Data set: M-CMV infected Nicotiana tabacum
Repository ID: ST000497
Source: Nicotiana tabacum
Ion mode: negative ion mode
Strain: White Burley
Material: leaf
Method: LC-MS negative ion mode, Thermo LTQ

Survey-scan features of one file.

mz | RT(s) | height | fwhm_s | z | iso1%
861.0 | 327 | 5.6e3 | 6 | - | -
710.7 | 327 | 5.2e3 | 7 | - | -
764.7 | 327 | 4.1e3 | 12 | - | -
433.4 | 327 | 2.8e4 | 2 | 1 | 29
271.4 | 327 | 2.2e4 | 2 | 1 | 18
270.5 | 327 | 2.0e4 | 2 | - | -
653.7 | 327 | 1.6e4 | 2 | 1 | 63
738.6 | 327 | 1.1e4 | 4 | 1 | 49
595.4 | 327 | 7.2e3 | 2 | 1 | 36
872.9 | 327 | 5.6e3 | 2 | - | -
776.4 | 327 | 1.2e4 | 9 | - | -
507.4 | 327 | 1.2e4 | 2 | - | -
269.4 | 327 | 1.2e4 | 7 | - | -
485.4 | 327 | 1.2e4 | 2 | 1 | 40
157.1 | 327 | 9.3e3 | 3 | - | -
981.4 | 327 | 4.2e3 | 9 | - | -
357.0 | 327 | 4.0e3 | 3 | - | -
819.7 | 328 | 2.3e4 | 10 | - | -
242.3 | 328 | 1.4e4 | 3 | - | -
297.4 | 328 | 7.5e3 | 10 | - | -
262.4 | 328 | 3.9e3 | 3 | - | -
481.5 | 328 | 8.6e4 | 2 | 1 | 32
241.3 | 328 | 3.2e4 | 2 | - | -
982.3 | 328 | 5.0e3 | 4 | 1 | 51
935.4 | 329 | 3.0e5 | 7 | 1 | 53
339.4 | 329 | 9.9e4 | 2 | 1 | 21
279.4 | 329 | 7.8e4 | 2 | 1 | 19
394.3 | 329 | 1.9e4 | 2 | 1 | 33
396.4 | 329 | 7.4e3 | 1 | - | -
670.8 | 329 | 4.8e3 | 3 | - | -
555.4 | 329 | 2.8e4 | 2 | 1 | 33
400.9 | 329 | 1.8e4 | 2 | 1 | 19
495.5 | 329 | 7.1e3 | 3 | - | -
550.7 | 329 | 5.9e3 | 7 | - | -
886.7 | 330 | 8.8e3 | 2 | - | -
367.5 | 330 | 8.2e3 | 5 | 1 | 29
337.5 | 330 | 4.9e3 | 2 | - | -
343.4 | 330 | 4.0e3 | 7 | - | -
951.4 | 330 | 1.1e4 | 5 | 1 | 56
485.5 | 330 | 1.1e4 | 2 | - | -
957.4 | 330 | 8.3e3 | 9 | 1 | 59
291.4 | 330 | 6.4e3 | 2 | - | -
712.6 | 331 | 6.6e4 | 7 | - | -
675.3 | 331 | 2.8e4 | 3 | - | -
571.5 | 331 | 2.8e4 | 2 | 1 | 28
683.6 | 331 | 4.3e3 | 2 | - | -
483.4 | 331 | 4.0e4 | 2 | 1 | 21
205.2 | 331 | 2.9e4 | 2 | 1 | 15
409.4 | 331 | 2.5e4 | 2 | 1 | 16
489.4 | 331 | 1.7e4 | 1 | - | -
267.4 | 331 | 6.9e3 | 3 | - | -
843.7 | 331 | 6.7e3 | 9 | 1 | 57
372.6 | 331 | 4.5e3 | 8 | - | -
286.6 | 332 | 2.8e5 | 2 | 1 | 18
305.2 | 332 | 9.6e4 | 2 | 1 | 23
285.7 | 332 | 7.7e4 | 2 | - | -
713.6 | 332 | 2.9e4 | 7 | 1 | 34
284.5 | 332 | 1.2e4 | 2 | - | -
751.5 | 332 | 1.1e4 | 10 | 1 | 44
381.4 | 332 | 4.8e3 | 2 | 1 | 26
406.7 | 332 | 4.2e3 | 4 | - | -
861.4 | 332 | 7.7e3 | 14 | - | -
687.7 | 332 | 4.7e3 | 5 | - | -
396.4 | 333 | 1.4e4 | 2 | 1 | 27
697.7 | 333 | 5.9e3 | 5 | 1 | 55
659.1 | 333 | 5.2e3 | 4 | - | -
357.0 | 333 | 5.1e3 | 4 | - | -
587.3 | 333 | 4.1e3 | 2 | 1 | 54
255.3 | 333 | 8.6e5 | 2 | 1 | 15
473.5 | 333 | 4.0e5 | 2 | 1 | 30
675.4 | 333 | 8.3e4 | 2 | 1 | 36
534.8 | 333 | 6.1e4 | 2 | 1 | 25
748.8 | 333 | 1.5e4 | 7 | - | -
712.0 | 333 | 7.7e3 | 5 | - | -
741.8 | 333 | 5.7e3 | 3 | - | -
138.1 | 333 | 5.4e3 | 97 | 1 | 17
601.2 | 333 | 4.8e3 | 2 | - | -
917.5 | 333 | 4.8e3 | 7 | - | -
742.8 | 333 | 4.8e3 | 2 | 1 | 54
918.6 | 333 | 4.7e3 | 2 | 1 | 82
804.7 | 333 | 6.7e3 | 2 | 1 | 47
301.3 | 333 | 5.6e3 | 2 | 1 | 32
509.5 | 333 | 4.9e3 | 2 | - | -
435.4 | 333 | 4.4e3 | 2 | - | -
353.2 | 333 | 4.1e3 | 5 | - | -
839.7 | 334 | 9.8e4 | 4 | 1 | 49
495.4 | 334 | 9.3e3 | 3 | 1 | 35
423.5 | 334 | 5.5e3 | 3 | 1 | 39
685.6 | 334 | 5.1e3 | 7 | - | -
915.5 | 335 | 1.6e4 | 11 | - | -
352.6 | 335 | 6.6e3 | 4 | - | -
281.4 | 335 | 2.0e5 | 2 | 1 | 21
873.1 | 335 | 1.1e4 | 9 | - | -
749.5 | 336 | 2.2e4 | 9 | 1 | 55
747.7 | 336 | 6.1e3 | 6 | - | -
489.4 | 336 | 5.1e3 | 2 | - | -
887.3 | 336 | 2.3e4 | 14 | - | -
862.3 | 336 | 5.5e3 | 15 | - | -
437.4 | 336 | 4.0e3 | 3 | - | -
745.7 | 337 | 3.0e4 | 5 | - | -
459.5 | 337 | 1.5e4 | 6 | 1 | 44
956.5 | 337 | 4.0e3 | 8 | - | -
302.6 | 337 | 5.2e4 | 2 | 1 | 16
953.5 | 337 | 1.4e4 | 13 | 1 | 75
299.4 | 337 | 9.2e3 | 2 | - | -
301.5 | 338 | 1.1e4 | 2 | - | -
916.5 | 338 | 7.6e3 | 9 | - | -
942.4 | 338 | 6.3e3 | 4 | - | -
677.5 | 338 | 4.9e3 | 1 | 1 | 67
746.7 | 338 | 1.5e4 | 5 | - | -
952.9 | 338 | 9.8e3 | 4 | - | -
513.3 | 338 | 5.6e4 | 6 | 1 | 29
347.5 | 338 | 3.0e4 | 50 | - | -
339.5 | 338 | 1.7e4 | 3 | 1 | 23
476.5 | 338 | 7.3e3 | 2 | 1 | 38
329.4 | 338 | 5.6e3 | 20 | - | -
345.5 | 339 | 3.8e5 | 50 | - | -
269.4 | 339 | 2.9e4 | 2 | 1 | 18
652.8 | 339 | 1.7e4 | 21 | - | -
349.2 | 339 | 9.2e3 | 2 | - | -
405.5 | 339 | 7.8e3 | 17 | - | -
647.8 | 339 | 7.0e3 | 17 | - | -
485.5 | 339 | 6.2e3 | 2 | 1 | 29
738.7 | 339 | 6.1e3 | 4 | - | -
816.8 | 339 | 5.5e3 | 2 | - | -
219.3 | 340 | 7.5e4 | 3 | 1 | 17
379.4 | 340 | 1.3e4 | 3 | - | -
518.7 | 340 | 7.2e3 | 13 | - | -
348.5 | 340 | 5.7e3 | 25 | - | -
632.8 | 340 | 4.5e3 | 9 | - | -
336.5 | 340 | 1.2e5 | 4 | 1 | 25
412.0 | 340 | 4.3e4 | 4 | 1 | 26
923.5 | 340 | 2.5e4 | 5 | 1 | 70
398.1 | 340 | 1.7e4 | 5 | 1 | 41
411.1 | 340 | 9.2e3 | 5 | - | -
183.2 | 340 | 6.0e3 | 14 | - | -
819.4 | 340 | 5.9e3 | 6 | - | -
779.5 | 340 | 4.6e3 | 10 | - | -
937.6 | 341 | 1.7e5 | 6 | 1 | 65
346.4 | 341 | 1.1e5 | 49 | - | -
659.7 | 341 | 1.9e4 | 48 | 1 | 56
499.6 | 341 | 1.1e4 | 3 | 1 | 34
314.6 | 341 | 7.4e3 | 2 | - | -
792.7 | 341 | 4.1e3 | 24 | - | -
380.1 | 341 | 1.7e4 | 4 | 1 | 27
358.1 | 341 | 1.0e4 | 4 | - | -
561.7 | 341 | 6.9e3 | 8 | 1 | 40
737.7 | 341 | 6.7e3 | 8 | - | -
773.3 | 341 | 6.2e5 | 6 | 1 | 44
331.4 | 341 | 2.2e5 | 23 | 1 | 25
936.8 | 341 | 2.8e4 | 10 | - | -
645.8 | 341 | 1.8e4 | 19 | - | -
398.3 | 341 | 9.6e3 | 3 | - | -
816.5 | 341 | 6.5e3 | 3 | 1 | 77
820.5 | 341 | 5.2e3 | 5 | - | -
793.7 | 341 | 4.5e3 | 8 | - | -
797.7 | 341 | 4.1e3 | 2 | 1 | 46
889.3 | 341 | 4.0e3 | 3 | - | -
778.6 | 341 | 4.0e3 | 3 | - | -
594.2 | 341 | 3.9e3 | 2 | - | -
401.0 | 342 | 8.2e4 | 3 | 1 | 20
923.1 | 342 | 1.9e4 | 4 | - | -
924.1 | 342 | 1.9e4 | 7 | 1 | 52
400.1 | 342 | 1.1e4 | 4 | - | -
356.4 | 342 | 7.8e3 | 3 | - | -
186.1 | 343 | 1.8e4 | 100 | - | -
655.8 | 343 | 4.7e3 | 5 | - | -
636.7 | 343 | 1.9e5 | 2 | - | -
650.6 | 343 | 1.5e4 | 3 | - | -
651.6 | 343 | 1.0e4 | 3 | - | -
763.7 | 343 | 9.1e3 | 3 | - | -
877.6 | 343 | 4.4e3 | 3 | 1 | 65
318.6 | 344 | 4.4e6 | 2 | 1 | 20
317.7 | 344 | 1.7e6 | 2 | - | -
637.7 | 344 | 3.2e5 | 2 | 1 | 38
316.8 | 344 | 1.9e5 | 3 | - | -
634.8 | 344 | 2.6e4 | 2 | - | -
664.5 | 344 | 2.4e4 | 3 | 1 | 30
364.3 | 344 | 1.9e4 | 2 | 1 | 29
185.1 | 344 | 1.6e4 | 103 | - | -
764.6 | 344 | 1.3e4 | 3 | - | -
722.6 | 344 | 1.3e4 | 3 | 1 | 47
663.4 | 344 | 9.8e3 | 2 | - | -
922.8 | 344 | 6.7e3 | 2 | - | -
416.8 | 344 | 5.9e3 | 3 | - | -
649.8 | 344 | 5.3e3 | 3 | - | -
635.8 | 344 | 7.6e4 | 2 | - | -
676.5 | 344 | 3.5e4 | 3 | 1 | 35
316.0 | 344 | 3.2e4 | 2 | - | -
675.6 | 344 | 1.7e4 | 3 | - | -
886.8 | 344 | 1.1e4 | 5 | - | -
954.5 | 344 | 6.6e3 | 3 | - | -
711.1 | 344 | 2.2e4 | 2 | 1 | 32
855.6 | 344 | 1.2e4 | 3 | 1 | 43
777.4 | 344 | 8.5e3 | 10 | 1 | 37
667.7 | 344 | 5.6e3 | 9 | - | -
870.7 | 344 | 5.5e3 | 5 | - | -
668.7 | 344 | 4.1e3 | 7 | - | -
697.0 | 345 | 4.5e3 | 4 | 1 | 47
835.8 | 345 | 4.5e3 | 9 | - | -
452.5 | 345 | 8.9e3 | 2 | 1 | 14
594.0 | 346 | 7.9e3 | 4 | - | -
595.3 | 346 | 4.8e3 | 2 | - | -
283.4 | 346 | 9.5e5 | 2 | 1 | 20
567.2 | 346 | 1.9e4 | 2 | - | -
629.2 | 346 | 6.1e3 | 3 | 1 | 41
329.1 | 346 | 5.7e3 | 4 | - | -
729.3 | 346 | 5.7e3 | 2 | - | -
731.7 | 346 | 5.3e3 | 7 | 1 | 75
580.2 | 346 | 5.2e3 | 2 | - | -
374.6 | 346 | 5.2e3 | 3 | - | -
641.3 | 347 | 1.4e4 | 3 | 1 | 47
157.2 | 347 | 7.7e3 | 2 | - | -
352.4 | 347 | 4.7e3 | 3 | - | -
752.6 | 347 | 4.5e3 | 8 | - | -
762.8 | 347 | 6.1e3 | 13 | - | -
544.3 | 347 | 4.2e3 | 2 | 1 | 57
314.3 | 347 | 4.0e3 | 4 | - | -
277.4 | 348 | 7.6e3 | 2 | 1 | 32
394.7 | 348 | 7.4e3 | 2 | - | -
395.7 | 348 | 4.4e3 | 3 | - | -
515.4 | 348 | 4.3e3 | 12 | 1 | 25
445.5 | 348 | 8.4e4 | 49 | 1 | 39
759.7 | 348 | 3.6e4 | 49 | 1 | 69
653.6 | 348 | 1.4e4 | 3 | - | -
404.5 | 348 | 1.4e4 | 29 | - | -
350.8 | 348 | 7.2e3 | 3 | 1 | 25
518.6 | 348 | 6.7e3 | 7 | - | -
309.5 | 348 | 4.9e3 | 3 | - | -
689.5 | 348 | 4.3e3 | 4 | - | -
385.1 | 349 | 1.2e4 | 5 | 1 | 26
661.8 | 349 | 4.8e3 | 35 | 1 | 52
755.2 | 349 | 4.2e3 | 6 | 1 | 34
459.5 | 349 | 1.7e4 | 7 | 1 | 41
166.1 | 349 | 8.6e3 | 80 | - | -
863.4 | 349 | 6.8e3 | 7 | 1 | 41
748.6 | 349 | 5.9e3 | 6 | - | -
789.5 | 350 | 3.5e4 | 7 | - | -
311.5 | 350 | 2.1e4 | 4 | 1 | 22
761.7 | 350 | 1.2e4 | 31 | - | -
670.9 | 350 | 9.3e3 | 5 | - | -
846.9 | 350 | 7.3e3 | 8 | - | -
788.7 | 350 | 5.4e3 | 7 | - | -
755.5 | 350 | 4.4e3 | 8 | - | -
843.6 | 350 | 4.7e4 | 6 | 1 | 51
875.7 | 350 | 1.1e4 | 13 | 1 | 40
751.5 | 350 | 9.5e3 | 15 | - | -
791.6 | 350 | 9.1e3 | 17 | - | -
417.5 | 350 | 8.5e3 | 11 | - | -
360.3 | 350 | 5.2e3 | 6 | - | -
676.1 | 350 | 4.9e3 | 2 | - | -
943.3 | 350 | 4.4e3 | 4 | - | -
283.4 | 350 | 1.1e6 | 4 | 1 | 20
90.9 | 350 | 2.6e5 | 4 | 1 | 4
135.0 | 350 | 2.4e5 | 3 | 1 | 6
400.2 | 350 | 2.1e5 | 4 | - | -
671.5 | 350 | 2.2e4 | 6 | 1 | 42
721.7 | 350 | 1.9e4 | 5 | - | -
167.0 | 350 | 9.5e3 | 3 | - | -
702.7 | 350 | 9.1e3 | 5 | - | -
742.9 | 350 | 9.0e3 | 3 | 1 | 53
418.5 | 350 | 7.9e3 | 4 | - | -
917.1 | 350 | 7.2e3 | 6 | - | -
860.7 | 350 | 6.7e3 | 3 | - | -
395.3 | 350 | 6.3e3 | 3 | - | -
821.8 | 350 | 4.9e3 | 8 | - | -
429.9 | 350 | 4.6e3 | 3 | 1 | 39
397.7 | 350 | 4.2e3 | 5 | - | -
420.9 | 350 | 3.9e3 | 2 | - | -
400.9 | 351 | 1.2e6 | 4 | 1 | 20
715.2 | 351 | 2.8e5 | 3 | 1 | 45
356.5 | 351 | 1.6e5 | 4 | - | -
403.3 | 351 | 6.9e4 | 7 | - | -
714.5 | 351 | 4.6e4 | 3 | - | -
375.1 | 351 | 3.0e4 | 4 | 1 | 20
393.2 | 351 | 1.7e4 | 3 | 1 | 31
712.6 | 351 | 1.3e4 | 7 | 1 | 60
689.3 | 351 | 1.3e4 | 4 | - | -
703.4 | 351 | 1.2e4 | 4 | 1 | 46
847.6 | 351 | 1.1e4 | 7 | 1 | 55
420.0 | 351 | 4.7e3 | 3 | - | -
357.0 | 351 | 7.2e5 | 4 | 1 | 21
703.1 | 351 | 1.8e4 | 4 | 1 | 32
398.7 | 351 | 1.4e4 | 4 | - | -
433.0 | 351 | 8.4e3 | 4 | - | -
688.6 | 351 | 8.4e3 | 3 | - | -
419.4 | 351 | 7.1e3 | 4 | 1 | 26
821.6 | 351 | 6.5e3 | 10 | - | -
431.7 | 351 | 5.7e3 | 6 | - | -
849.8 | 351 | 4.9e3 | 5 | - | -
753.5 | 351 | 4.2e3 | 2 | - | -
726.8 | 351 | 3.9e3 | 9 | - | -
887.2 | 352 | 2.3e4 | 26 | 1 | 55
790.6 | 352 | 2.0e4 | 11 | - | -
861.2 | 352 | 1.3e4 | 3 | 1 | 49
429.0 | 352 | 1.2e4 | 2 | - | -
873.0 | 352 | 1.1e4 | 6 | - | -
869.7 | 352 | 8.6e3 | 6 | - | -
666.8 | 352 | 8.0e3 | 17 | - | -
803.0 | 352 | 6.6e3 | 4 | 1 | 52
943.6 | 352 | 6.1e3 | 10 | 1 | 53
334.6 | 352 | 6.0e3 | 2 | - | -
767.7 | 352 | 5.9e3 | 5 | - | -
448.6 | 352 | 5.0e3 | 3 | - | -
862.6 | 352 | 4.9e3 | 4 | - | -
353.5 | 352 | 4.2e3 | 5 | - | -
719.6 | 352 | 4.1e4 | 8 | 1 | 46
665.6 | 352 | 5.0e3 | 3 | - | -
918.5 | 352 | 4.8e3 | 17 | - | -
690.3 | 352 | 4.6e3 | 5 | - | -
701.7 | 352 | 4.1e3 | 13 | - | -
886.6 | 353 | 7.7e3 | 7 | - | -
796.6 | 354 | 4.1e4 | 2 | - | -
383.5 | 354 | 4.5e3 | 4 | - | -
384.6 | 354 | 4.0e3 | 4 | - | -
765.6 | 354 | 1.6e4 | 9 | 1 | 60
736.6 | 354 | 8.1e3 | 4 | - | -
620.7 | 355 | 4.3e4 | 39 | 1 | 47
297.4 | 355 | 5.9e3 | 3 | 1 | 19
570.1 | 355 | 8.4e3 | 2 | 1 | 29
396.5 | 355 | 6.7e3 | 4 | - | -
861.9 | 355 | 5.0e3 | 3 | - | -
480.4 | 355 | 1.3e5 | 2 | 1 | 32
541.9 | 355 | 1.4e4 | 2 | 1 | 33
556.1 | 355 | 5.3e3 | 2 | 1 | 38
860.8 | 355 | 5.1e3 | 4 | - | -
353.0 | 356 | 6.7e3 | 1 | - | -
699.6 | 356 | 1.3e4 | 5 | 1 | 44
777.7 | 357 | 5.8e3 | 14 | - | -
562.8 | 357 | 4.3e3 | 5 | - | -
861.3 | 357 | 1.2e4 | 3 | - | -
400.4 | 357 | 1.1e4 | 3 | - | -
777.1 | 357 | 4.9e3 | 5 | - | -
837.6 | 358 | 2.0e5 | 4 | 1 | 52
693.6 | 358 | 4.8e4 | 4 | 1 | 42
741.6 | 358 | 2.1e5 | 5 | 1 | 40
560.7 | 358 | 1.6e4 | 22 | - | -
599.4 | 358 | 1.4e4 | 3 | 1 | 44
886.7 | 358 | 9.8e3 | 2 | - | -
501.5 | 358 | 5.9e3 | 5 | - | -
519.6 | 358 | 5.6e3 | 8 | - | -
405.5 | 359 | 8.2e3 | 25 | - | -
797.7 | 359 | 6.1e3 | 5 | 1 | 35
406.5 | 359 | 4.2e3 | 24 | - | -
184.1 | 359 | 1.9e4 | 145 | - | -
353.3 | 360 | 1.3e4 | 3 | - | -
561.7 | 360 | 7.8e3 | 19 | - | -
955.5 | 360 | 7.3e3 | 4 | - | -
746.7 | 360 | 6.8e3 | 3 | - | -
396.9 | 360 | 1.2e4 | 2 | 1 | 22
353.0 | 360 | 1.0e4 | 3 | - | -
279.4 | 360 | 8.7e3 | 3 | 1 | 27
747.3 | 361 | 4.1e4 | 6 | 1 | 44
793.7 | 361 | 1.2e5 | 7 | 1 | 42
350.7 | 362 | 1.1e4 | 3 | 1 | 24
907.3 | 362 | 4.5e4 | 4 | 1 | 49
815.7 | 363 | 5.7e5 | 6 | 1 | 44
923.1 | 363 | 1.7e4 | 4 | - | -
886.7 | 363 | 1.1e4 | 4 | - | -
106.8 | 363 | 5.0e3 | 12 | - | -
622.8 | 365 | 7.9e3 | 20 | - | -
311.5 | 365 | 1.8e4 | 3 | 1 | 23
860.8 | 365 | 7.6e3 | 5 | - | -
831.7 | 366 | 3.1e4 | 31 | - | -
559.6 | 366 | 3.1e4 | 30 | - | -
517.6 | 366 | 1.5e4 | 29 | - | -
911.4 | 366 | 7.1e3 | 13 | - | -
937.5 | 366 | 1.9e4 | 11 | 1 | 72
762.9 | 366 | 5.6e3 | 10 | - | -
853.5 | 366 | 5.2e3 | 2 | 1 | 63
666.7 | 366 | 4.8e3 | 7 | - | -
667.6 | 367 | 7.7e3 | 7 | 1 | 53
936.8 | 367 | 5.8e3 | 5 | - | -
409.5 | 367 | 4.1e3 | 4 | 1 | 30
373.3 | 367 | 1.2e4 | 3 | - | -
328.8 | 368 | 6.5e3 | 2 | - | -
173.0 | 368 | 1.7e4 | 54 | 1 | 7
518.6 | 368 | 7.4e3 | 21 | - | -
277.4 | 368 | 6.3e3 | 14 | - | -
787.7 | 369 | 8.5e3 | 4 | 1 | 75
910.4 | 369 | 5.6e3 | 13 | - | -
922.9 | 369 | 1.5e4 | 7 | - | -
926.6 | 369 | 1.2e4 | 11 | 1 | 42
401.1 | 369 | 6.6e3 | 3 | - | -
862.3 | 369 | 5.1e3 | 18 | - | -
859.7 | 369 | 4.2e3 | 9 | - | -
847.4 | 370 | 8.5e3 | 9 | - | -
861.2 | 371 | 1.0e4 | 16 | - | -
714.6 | 371 | 6.2e3 | 7 | 1 | 47
846.8 | 371 | 4.2e3 | 8 | - | -
832.7 | 371 | 2.6e4 | 16 | - | -
280.5 | 371 | 4.7e3 | 3 | - | -
717.1 | 371 | 4.6e3 | 3 | - | -
731.2 | 371 | 3.9e3 | 2 | - | -
923.6 | 372 | 6.0e4 | 12 | 1 | 69
841.7 | 372 | 3.1e4 | 5 | 1 | 54
779.0 | 372 | 4.1e3 | 3 | - | -
745.6 | 372 | 1.9e4 | 7 | 1 | 49
873.6 | 373 | 2.5e4 | 32 | 1 | 69
886.5 | 373 | 6.1e3 | 13 | - | -
